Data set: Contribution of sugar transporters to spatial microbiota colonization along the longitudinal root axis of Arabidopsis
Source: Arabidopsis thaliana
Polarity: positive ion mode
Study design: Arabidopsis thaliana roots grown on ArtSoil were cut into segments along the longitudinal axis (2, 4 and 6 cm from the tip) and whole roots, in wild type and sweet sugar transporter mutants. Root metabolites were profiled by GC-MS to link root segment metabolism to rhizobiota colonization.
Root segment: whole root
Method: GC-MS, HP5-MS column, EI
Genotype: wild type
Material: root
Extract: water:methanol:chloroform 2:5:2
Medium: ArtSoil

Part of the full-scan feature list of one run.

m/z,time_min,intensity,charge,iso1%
191.096,20.83,2.8e3,1,23
361.180,20.84,1.1e4,1,36
218.112,20.84,2.9e3,-,-
361.181,20.89,1.0e4,-,-
312.132,20.89,4.2e3,-,-
133.023,20.89,4.0e3,-,-
169.074,20.89,3.1e3,-,-
217.106,20.90,9.6e3,1,25
327.038,20.95,4.5e3,-,-
361.181,20.96,1.8e4,1,32
217.112,20.96,2.0e4,1,21
169.074,20.96,4.3e3,-,-
271.127,20.96,3.1e3,-,-
243.131,20.96,3.0e3,1,26
205.101,20.99,3.7e3,-,-
221.092,21.00,1.2e4,1,26
295.114,21.00,6.5e3,-,-
369.135,21.00,5.2e3,-,-
327.044,21.03,4.6e3,-,-
217.107,21.04,9.5e3,-,-
133.024,21.05,4.5e3,-,-
169.074,21.07,7.0e3,1,11
271.128,21.07,6.9e3,1,29
191.097,21.07,4.8e3,1,18
133.020,21.07,4.7e3,-,-
243.130,21.07,4.5e3,1,26
332.175,21.07,4.4e3,-,-
129.041,21.07,3.6e3,-,-
133.050,21.07,2.8e3,-,-
327.037,21.07,4.4e3,-,-
129.075,21.07,4.3e3,-,-
319.167,21.07,3.4e3,1,30
117.040,21.07,2.9e3,-,-
69.071,21.09,2.8e3,-,-
327.037,21.16,4.5e3,-,-
327.038,21.20,5.2e3,-,-
239.099,21.29,1.1e4,-,-
218.116,21.29,4.7e3,-,-
179.076,21.29,4.1e3,-,-
204.107,21.29,2.3e4,1,23
217.110,21.29,1.7e4,-,-
331.165,21.29,2.9e3,-,-
129.075,21.30,4.3e3,-,-
189.082,21.30,3.9e3,1,22
117.041,21.30,2.7e3,-,-
191.008,21.31,5.8e3,-,-
369.134,21.36,1.2e4,1,34
325.000,21.36,8.2e3,1,29
339.053,21.36,4.2e3,-,-
133.050,21.36,3.9e3,-,-
475.023,21.36,3.6e3,-,-
460.971,21.36,3.5e3,1,45
284.058,21.36,3.2e3,-,-
489.075,21.36,3.0e3,1,49
207.167,21.36,2.8e3,-,-
295.113,21.36,2.0e4,1,29
267.012,21.36,1.4e4,1,29
415.051,21.36,1.2e4,1,41
401.002,21.36,1.1e4,1,39
326.981,21.36,1.0e4,1,30
327.039,21.36,7.0e3,1,32
265.032,21.36,6.5e3,-,-
577.146,21.36,4.7e3,-,-
279.082,21.36,4.7e3,-,-
399.020,21.36,4.6e3,1,43
73.127,21.36,4.3e3,-,-
225.052,21.36,3.5e3,1,19
433.100,21.36,3.0e3,1,29
578.146,21.36,2.9e3,-,-
205.058,21.36,2.9e3,-,-
248.997,21.36,3.4e3,-,-
207.164,21.36,3.0e3,-,-
327.980,21.37,3.4e3,-,-
133.019,21.37,5.2e3,-,-
217.107,21.38,1.1e4,-,-
327.033,21.40,5.7e3,-,-
133.023,21.43,5.1e3,-,-
193.001,21.43,2.7e3,-,-
193.003,21.47,2.9e3,-,-
77.038,21.50,1.1e4,-,-
137.064,21.50,9.1e3,-,-
105.038,21.50,7.0e3,-,-
91.057,21.50,6.8e3,-,-
254.029,21.50,3.6e3,-,-
239.100,21.50,1.6e4,1,19
189.083,21.50,1.2e4,1,22
357.148,21.50,1.1e4,1,30
133.020,21.50,8.6e3,-,-
361.180,21.50,8.2e3,1,33
139.080,21.50,5.5e3,1,12
159.056,21.50,4.3e3,-,-
331.167,21.50,4.0e3,-,-
89.045,21.50,3.4e3,1,11
218.118,21.51,1.7e4,-,-
219.114,21.51,6.6e3,-,-
117.041,21.51,6.6e3,-,-
133.051,21.51,6.2e3,-,-
157.073,21.51,3.8e3,-,-
220.108,21.51,2.8e3,-,-
129.076,21.51,1.8e4,-,-
